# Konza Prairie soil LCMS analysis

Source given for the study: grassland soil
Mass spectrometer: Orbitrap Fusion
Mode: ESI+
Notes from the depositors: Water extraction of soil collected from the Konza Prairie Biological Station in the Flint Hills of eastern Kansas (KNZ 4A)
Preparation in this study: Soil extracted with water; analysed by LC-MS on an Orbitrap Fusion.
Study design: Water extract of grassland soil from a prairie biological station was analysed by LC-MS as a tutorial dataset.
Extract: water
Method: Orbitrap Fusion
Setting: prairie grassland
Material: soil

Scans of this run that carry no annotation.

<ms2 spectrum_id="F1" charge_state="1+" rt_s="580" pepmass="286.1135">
<MZ>54.914 60.918 68.954 69.958 70.980 78.893 81.064 83.008 86.950 90.858 93.034 95.100 96.858 98.959 101.034 102.912 106.980 109.010 111.083 114.914 126.985 141.898 144.167 144.945 147.002 153.085 154.931 163.091 173.095 179.995 209.071 233.095 237.060 244.102 250.975 258.112</MZ>
<int>38 384 275 19 83 16 119 33 72 276 19 26 784 151 37 41 33 352 23 86 1000 34 99 647 30 24 23 30 24 25 26 30 16 32 20 16</int>
</ms2>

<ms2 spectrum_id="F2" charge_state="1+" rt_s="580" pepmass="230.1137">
<MZ>54.899 59.964 70.077 70.880 81.089 82.870 84.881 86.998 92.929 95.029 97.922 98.991 100.889 102.937 107.145 109.856 111.054 115.982 121.898 122.965 125.062 126.954 127.940 137.001 142.890 148.963 149.958 152.952 166.084 170.966 172.126 184.011 195.136 195.983 212.063 213.079</MZ>
<int>22 234 484 96 21 68 26 92 36 34 48 123 21 21 81 26 91 195 32 23 303 38 38 34 30 34 30 73 26 511 37 52 112 1000 48 87</int>
</ms2>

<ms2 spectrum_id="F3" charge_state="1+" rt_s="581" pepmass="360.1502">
<MZ>68.898 90.947 96.984 99.033 100.915 104.972 109.049 114.975 126.946 129.040 135.921 144.930 151.108 162.028 162.981 164.853 180.027 203.251 205.200 214.781 222.959 225.878 226.996 244.120 245.090 246.957 252.041 267.757 268.864 269.996 271.073 274.137 276.936 288.007 313.820 328.137</MZ>
<int>152 135 269 89 28 81 68 31 1000 26 25 548 44 56 359 25 24 27 36 34 59 43 61 26 97 39 36 48 28 45 39 51 54 59 113 32</int>
</ms2>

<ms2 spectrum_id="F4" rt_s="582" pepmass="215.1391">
<MZ>54.949 70.071 74.080 115.983 137.036 158.920 197.987</MZ>
<int>51 376 15 1000 15 10 22</int>
</ms2>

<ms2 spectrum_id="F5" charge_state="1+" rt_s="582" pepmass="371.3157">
<MZ>70.893 73.024 90.972 100.954 110.950 116.853 128.903 143.137 146.946 170.883 182.927 192.861 198.983 204.956 219.030 223.106 226.896 233.140 243.065 246.757 259.916 267.095 268.156 268.811 276.905 284.319 284.943 293.064 294.788 297.076 300.896 302.867 321.061 324.934 330.248 352.916</MZ>
<int>139 126 286 780 584 68 776 42 480 109 65 196 81 276 54 100 45 90 49 42 41 95 120 85 85 59 1000 136 199 56 68 45 52 59 81 104</int>
</ms2>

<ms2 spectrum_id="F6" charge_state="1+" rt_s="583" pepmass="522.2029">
<MZ>72.906 80.898 84.946 91.033 109.002 114.922 127.013 144.924 149.191 162.855 167.177 181.031 255.956 294.726 323.864 332.236 341.990 344.727 346.794 351.789 355.960 358.726 367.066 384.052 391.299 400.721 408.106 418.703</MZ>
<int>89 46 280 345 164 24 319 771 36 1000 28 73 35 29 43 32 47 191 27 34 27 47 52 18 35 30 45 236</int>
</ms2>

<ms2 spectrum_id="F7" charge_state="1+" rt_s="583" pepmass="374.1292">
<MZ>57.007 69.929 72.955 80.992 85.002 86.938 90.897 97.042 100.066 103.119 104.940 108.972 112.996 126.984 131.019 140.936 144.996 158.865 190.825 198.236 209.112 213.041 216.046 219.154 229.288 239.080 244.137 246.243 255.874 267.974 269.802 273.293 283.782 295.949 313.870 356.350</MZ>
<int>37 18 32 30 432 30 66 92 19 30 27 101 94 196 78 1000 238 294 24 38 31 20 19 30 19 19 23 19 30 23 24 43 19 85 48 58</int>
</ms2>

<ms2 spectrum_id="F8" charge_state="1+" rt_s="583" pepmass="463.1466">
<MZ>72.951 74.050 91.041 148.869 149.827 167.030 222.997 223.949 225.042 226.012 274.827 279.051 288.899 295.961 302.130 307.040 313.203 314.863 326.030 326.990 331.003 341.028 341.953 345.384 347.248 355.134 357.011 358.872 359.927 361.664 362.757 365.401 366.811 373.737 386.976 430.110</MZ>
<int>74 35 120 174 78 53 55 22 90 65 33 23 54 24 53 38 26 32 95 27 31 126 455 23 27 36 28 251 1000 82 24 42 27 26 52 86</int>
</ms2>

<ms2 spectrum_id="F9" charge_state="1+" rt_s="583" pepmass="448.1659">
<MZ>73.009 84.993 91.022 92.876 96.944 98.965 103.052 125.026 126.913 140.880 145.048 158.103 158.925 168.058 176.897 208.831 210.844 224.842 227.101 228.094 242.054 251.085 252.963 259.862 288.844 317.847 323.867 326.855 337.957 341.673 354.026 358.993 368.303 372.108 384.420</MZ>
<int>28 57 19 1000 21 97 34 17 24 891 39 19 160 14 23 22 53 12 13 11 13 172 13 24 12 19 23 12 20 12 18 46 15 26 13</int>
</ms2>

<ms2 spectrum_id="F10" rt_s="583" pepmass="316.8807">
<MZ>118.981 131.082 135.962 138.170 153.006 158.886 175.905 181.013 186.906 189.177 189.937 194.847 202.929 204.890 207.007 208.852 216.920 219.060 227.020 239.238 240.052 240.987 244.995 246.202 253.030 253.876 255.289 257.014 257.855 259.015 269.931 271.063 289.027 299.109 300.125 304.969</MZ>
<int>311 65 98 101 66 157 193 163 64 112 79 60 127 107 116 118 169 60 322 202 65 431 95 153 206 129 67 60 78 254 80 509 1000 225 125 64</int>
</ms2>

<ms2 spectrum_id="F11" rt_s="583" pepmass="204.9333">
<MZ>81.903 84.006 87.119 87.941 94.892 96.878 100.098 100.930 105.043 109.045 110.030 115.006 118.005 119.115 122.956 124.079 125.156 126.988 128.030 128.980 129.833 130.903 132.931 139.129 141.017 144.978 146.048 146.934 154.918 158.989 165.039 170.016 176.795 186.963 190.877 194.847</MZ>
<int>1000 285 157 256 184 123 107 144 479 351 116 390 252 185 107 198 174 151 494 864 114 342 194 210 464 846 299 398 90 680 114 187 896 374 232 160</int>
</ms2>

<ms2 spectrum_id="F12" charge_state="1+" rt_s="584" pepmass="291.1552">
<MZ>60.047 84.008 114.904 127.980 129.018 139.949 140.888 142.088 143.168 143.930 155.944 158.904 167.958 170.068 173.011 177.024 181.038 182.058 182.974 184.860 186.091 187.128 187.845 195.962 198.829 206.233 207.953 214.178 215.033 219.847 229.979 231.134 255.128 259.029 262.779 273.113</MZ>
<int>217 126 59 1000 37 49 33 67 79 67 26 172 316 90 41 23 40 24 26 114 94 143 24 104 44 24 36 148 47 26 44 39 59 33 35 38</int>
</ms2>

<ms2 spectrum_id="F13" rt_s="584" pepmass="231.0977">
<MZ>69.098 69.979 70.943 72.014 84.019 84.869 87.890 95.934 100.021 109.103 110.117 115.932 116.969 119.095 124.987 127.958 130.926 132.117 138.938 141.030 153.060 156.009 159.097 160.798 167.025 167.941 171.001 172.033 180.925 184.949 188.900 190.959 196.034 196.903 203.026 214.182</MZ>
<int>57 564 30 60 86 128 508 47 937 41 63 1000 40 29 249 59 67 119 34 81 30 82 171 49 48 42 349 64 85 145 32 50 860 66 64 66</int>
</ms2>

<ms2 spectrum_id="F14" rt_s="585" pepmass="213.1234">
<MZ>57.007 70.988 78.889 80.884 83.044 87.955 93.097 95.097 98.091 100.049 102.912 104.933 107.023 108.940 111.141 112.887 116.026 116.906 121.009 123.043 124.036 124.987 130.953 138.176 138.883 139.946 141.150 149.008 152.878 154.104 155.113 166.941 178.062 195.099 196.088 199.022</MZ>
<int>35 30 24 111 174 34 66 69 74 31 396 45 84 27 39 83 1000 48 150 40 22 47 69 56 87 23 27 155 25 54 161 71 43 143 35 63</int>
</ms2>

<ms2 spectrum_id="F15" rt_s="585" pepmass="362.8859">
<MZ>140.900 148.842 157.076 171.020 177.085 186.849 195.972 202.933 204.799 209.119 214.887 219.028 225.753 231.167 234.921 237.199 240.917 243.179 245.003 246.946 251.070 252.069 260.954 270.955 275.093 283.197 284.995 286.876 288.037 304.367 317.051 318.099 319.054 325.805 331.146 346.167</MZ>
<int>149 130 127 122 193 755 227 212 800 205 1000 191 181 166 210 105 222 315 95 160 702 89 292 493 119 376 240 537 109 225 91 141 252 333 301 124</int>
</ms2>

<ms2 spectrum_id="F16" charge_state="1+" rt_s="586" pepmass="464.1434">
<MZ>72.914 90.926 92.099 93.097 143.040 148.981 150.978 164.194 166.956 168.929 210.961 215.198 222.917 224.088 225.134 226.981 255.984 286.957 299.241 302.808 312.728 327.132 342.976 353.918 356.956 357.748 358.909 360.130 360.979 362.785 369.935 372.455 373.982 386.089 388.265 430.922</MZ>
<int>42 117 56 20 40 164 47 42 54 59 35 33 67 23 72 59 38 24 53 56 27 39 365 38 21 26 140 171 1000 63 32 46 21 22 76 114</int>
</ms2>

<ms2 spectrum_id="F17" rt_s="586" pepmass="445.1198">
<MZ>72.937 84.946 90.960 100.913 104.931 120.057 142.830 148.939 167.017 201.099 213.126 218.865 222.949 224.998 232.829 237.082 260.847 263.728 274.988 287.041 288.868 292.834 302.348 319.260 323.255 324.326 324.991 335.142 337.392 340.922 348.222 357.249 358.348 358.987 380.922 412.989</MZ>
<int>229 80 179 98 160 88 75 352 351 116 121 180 140 109 105 94 251 118 165 168 446 170 77 161 163 142 290 248 74 239 76 89 96 1000 85 78</int>
</ms2>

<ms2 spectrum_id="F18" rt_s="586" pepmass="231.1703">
<MZ>69.999 78.995 83.985 84.892 86.014 87.005 88.019 95.110 99.934 111.024 114.993 115.983 123.021 125.105 130.049 140.868 142.945 144.973 152.973 153.896 156.070 156.938 158.965 160.058 162.985 166.890 169.076 171.019 174.999 185.085 188.806 196.081 197.072 198.234 213.095 214.016</MZ>
<int>502 32 35 116 46 50 408 62 281 34 57 1000 50 403 44 150 79 90 91 42 30 30 63 73 72 91 46 154 83 154 50 763 151 35 57 70</int>
</ms2>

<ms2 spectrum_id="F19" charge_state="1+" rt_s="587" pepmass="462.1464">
<MZ>73.001 90.906 146.896 148.865 166.887 223.157 224.945 226.974 285.050 301.227 312.929 318.997 325.005 340.957 341.796 342.990 358.876 359.772 365.005 385.977 398.008 429.078</MZ>
<int>79 136 23 197 115 43 119 13 13 16 13 14 53 436 25 23 1000 46 13 22 10 54</int>
</ms2>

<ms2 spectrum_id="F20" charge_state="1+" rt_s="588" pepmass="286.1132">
<MZ>62.077 69.007 69.967 80.986 92.018 93.077 94.961 96.880 99.025 108.966 111.033 120.987 126.015 127.018 144.994 145.997 146.961 148.102 154.932 158.842 165.921 167.084 175.154 180.938 184.936 185.860 197.088 205.139 205.922 218.145 225.125 229.106 251.075 254.018 268.199 269.161</MZ>
<int>96 389 85 423 94 246 150 1000 236 610 104 181 244 786 783 91 148 106 131 101 120 185 93 241 147 94 148 117 128 118 114 222 293 175 311 144</int>
</ms2>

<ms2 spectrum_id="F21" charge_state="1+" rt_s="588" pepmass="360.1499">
<MZ>60.925 84.925 85.908 90.886 97.014 98.884 105.045 108.938 126.955 129.154 133.014 144.814 158.803 162.018 163.009 181.014 188.966 197.803 209.050 222.961 225.970 226.900 239.193 245.132 252.030 259.243 262.162 270.902 273.003 286.049 297.180 297.921 300.944 314.025 328.050 337.108</MZ>
<int>59 1000 39 327 332 92 179 103 829 38 35 615 69 43 398 43 35 33 33 35 71 43 34 68 122 42 34 44 47 34 34 35 39 86 51 54</int>
</ms2>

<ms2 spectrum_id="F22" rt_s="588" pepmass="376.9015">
<MZ>56.979 83.992 84.908 133.113 156.081 158.946 184.792 187.001 191.987 202.100 205.231 205.937 207.109 214.891 219.063 227.999 232.796 235.865 239.010 240.094 245.132 248.065 250.865 254.857 257.995 261.288 265.315 269.239 273.006 276.873 282.819 286.889 299.916 300.979 309.118 335.056</MZ>
<int>27 38 25 21 19 36 33 84 16 43 44 15 33 733 43 29 1000 19 26 59 43 19 146 23 22 25 39 50 17 50 17 56 32 22 17 15</int>
</ms2>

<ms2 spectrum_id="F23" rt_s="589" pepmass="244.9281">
<MZ>67.949 69.948 83.988 86.030 95.027 97.918 100.906 102.141 112.147 115.953 118.085 131.169 135.180 140.111 141.906 144.165 148.981 157.880 159.089 159.936 167.890 171.012 178.975 181.076 182.220 182.838 184.959 186.898 187.885 194.994 198.970 200.171 203.131 208.949 216.994 226.927</MZ>
<int>44 238 554 44 62 211 37 93 85 1000 78 112 60 43 65 187 132 87 85 135 45 156 80 94 61 39 65 38 92 42 93 98 90 64 199 48</int>
</ms2>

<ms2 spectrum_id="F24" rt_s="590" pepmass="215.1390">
<MZ>69.965 71.963 85.076 116.063 137.118 155.034 176.816 198.057</MZ>
<int>374 698 13 1000 13 12 14 29</int>
</ms2>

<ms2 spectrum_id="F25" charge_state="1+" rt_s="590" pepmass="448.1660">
<MZ>74.934 84.978 92.897 97.015 98.882 102.938 114.962 127.013 140.903 144.923 146.047 158.890 163.007 179.080 204.944 209.004 210.934 214.978 250.985 303.713 306.952 321.182 327.899 342.303 342.964 343.902 344.864 384.103</MZ>
<int>406 47 1000 18 62 30 13 19 858 63 13 134 13 13 15 20 26 18 118 29 26 13 20 18 16 14 16 20</int>
</ms2>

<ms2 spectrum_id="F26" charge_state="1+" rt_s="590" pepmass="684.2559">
<MZ>68.946 72.911 84.885 91.113 97.082 98.930 109.038 127.001 144.882 160.798 162.919 169.079 181.002 216.845 259.088 289.108 354.984 383.762 504.296</MZ>
<int>11 25 529 78 34 11 158 342 763 11 1000 10 90 12 11 11 14 16 12</int>
</ms2>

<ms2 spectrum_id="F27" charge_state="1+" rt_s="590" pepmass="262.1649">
<MZ>58.895 83.909 84.948 86.900 101.941 130.004 143.946 144.992 147.970 176.804 185.054 204.102</MZ>
<int>41 13 1000 11 13 21 101 149 18 11 37 21</int>
</ms2>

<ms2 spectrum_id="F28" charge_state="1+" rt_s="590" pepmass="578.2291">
<MZ>60.898 68.916 70.923 80.924 84.990 86.972 91.041 96.872 99.026 101.112 108.976 110.933 112.872 126.969 138.929 141.043 145.048 156.947 158.933 162.957 168.917 180.960 186.892 189.231 200.955 219.029 356.909</MZ>
<int>11 41 24 70 275 37 23 365 94 23 1000 12 21 482 40 366 290 20 217 231 56 24 106 10 138 759 20</int>
</ms2>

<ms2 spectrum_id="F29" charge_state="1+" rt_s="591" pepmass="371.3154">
<MZ>71.012 78.877 86.975 90.913 101.026 111.040 128.948 133.052 134.974 143.007 146.956 149.003 182.849 211.978 221.124 222.883 225.811 233.181 234.933 239.054 242.934 246.970 250.114 254.148 262.902 266.778 282.147 283.295 285.016 298.836 307.180 311.187 312.986 316.805 324.859 348.146</MZ>
<int>116 34 57 184 534 1000 896 41 36 41 564 71 45 96 32 38 50 92 81 51 32 39 43 33 44 129 52 42 732 117 62 96 35 40 48 44</int>
</ms2>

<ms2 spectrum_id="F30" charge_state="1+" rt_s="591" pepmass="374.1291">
<MZ>69.033 69.920 70.891 72.903 81.013 84.931 86.944 91.076 97.022 109.062 112.934 117.081 126.949 130.961 140.992 144.925 159.015 162.960 181.071 201.967 206.991 210.103 234.161 242.032 245.145 246.169 258.038 260.753 272.290 287.845 291.831 295.866 314.082 315.100 323.952 356.142</MZ>
<int>42 20 32 46 33 322 15 68 115 61 25 43 144 86 1000 209 279 41 35 14 45 23 22 42 24 35 19 17 15 22 18 24 55 15 35 28</int>
</ms2>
